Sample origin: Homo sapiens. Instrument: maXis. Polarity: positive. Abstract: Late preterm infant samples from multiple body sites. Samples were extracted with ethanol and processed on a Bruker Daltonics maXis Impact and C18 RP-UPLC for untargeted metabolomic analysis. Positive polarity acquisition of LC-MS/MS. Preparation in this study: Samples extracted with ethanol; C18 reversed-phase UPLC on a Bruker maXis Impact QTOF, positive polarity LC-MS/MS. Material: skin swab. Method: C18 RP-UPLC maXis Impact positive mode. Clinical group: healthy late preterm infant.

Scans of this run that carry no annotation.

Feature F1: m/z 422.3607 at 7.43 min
180.992 (100), 152.997 (38), 162.980 (33), 89.062 (28), 133.088 (26), 274.183 (15), 199.002 (15), 85.103 (8), 239.152 (7), 134.984 (7), 177.115 (5), 181.994 (5), 71.088 (4)

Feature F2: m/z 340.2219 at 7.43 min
340.223 (100), 251.082 (29), 207.057 (24), 277.099 (23), 163.078 (17), 318.210 (16), 298.279 (15), 233.073 (15), 105.036 (14), 280.269 (12), 161.068 (12), 181.041 (11), 249.119 (10), 183.080 (9), 321.126 (8), 163.035 (8), 227.105 (7), 303.116 (7), 189.046 (6), 145.019 (6), 319.219 (5), 299.277 (5)

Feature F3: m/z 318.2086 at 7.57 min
318.208 (100), 207.054 (30), 277.100 (27), 251.082 (26), 149.060 (25), 205.094 (22), 150.065 (22), 233.074 (19), 161.068 (17), 296.196 (15), 163.029 (10), 183.082 (10), 227.108 (9), 181.041 (7), 189.046 (7), 252.089 (7), 105.034 (6), 148.058 (6), 225.064 (6), 297.203 (5), 303.115 (5), 275.187 (4)

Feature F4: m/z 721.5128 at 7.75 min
721.512 (100), 719.490 (2), 719.453 (1), 355.285 (1)

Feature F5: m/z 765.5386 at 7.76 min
765.539 (100), 337.111 (2), 355.283 (1), 762.513 (1), 763.457 (1), 763.515 (1), 763.406 (1), 365.139 (1)

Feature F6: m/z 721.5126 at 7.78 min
721.512 (100), 719.499 (1), 719.453 (1), 718.498 (1), 719.400 (1), 133.083 (1)

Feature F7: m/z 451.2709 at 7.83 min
451.269 (100), 229.161 (13), 435.326 (12), 205.160 (12), 233.155 (11), 395.207 (10), 247.170 (10), 133.088 (7), 384.342 (5), 239.153 (4), 215.143 (4), 243.177 (4), 449.297 (4), 175.116 (4), 383.340 (4), 230.167 (3), 425.337 (3)

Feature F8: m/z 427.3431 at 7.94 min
427.343 (100), 381.319 (14), 425.345 (4), 382.316 (4), 393.347 (3), 119.088 (2), 135.119 (2), 225.079 (2), 411.364 (2), 363.310 (2), 151.078 (2), 187.151 (2), 197.084 (2), 157.100 (2), 149.133 (2), 212.155 (2)

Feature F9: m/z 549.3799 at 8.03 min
549.379 (100), 546.408 (34), 547.412 (11), 337.107 (4), 545.400 (2), 233.082 (2), 421.216 (2)

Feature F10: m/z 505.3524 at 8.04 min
505.354 (100), 502.384 (24), 503.383 (9), 503.343 (4), 337.163 (2), 502.845 (1), 156.076 (1)

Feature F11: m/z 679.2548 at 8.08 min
365.138 (100), 677.485 (73), 337.107 (48), 366.143 (19), 338.113 (9), 514.411 (5)

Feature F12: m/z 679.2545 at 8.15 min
365.139 (100), 337.106 (44), 366.141 (22), 338.111 (12), 677.486 (11)
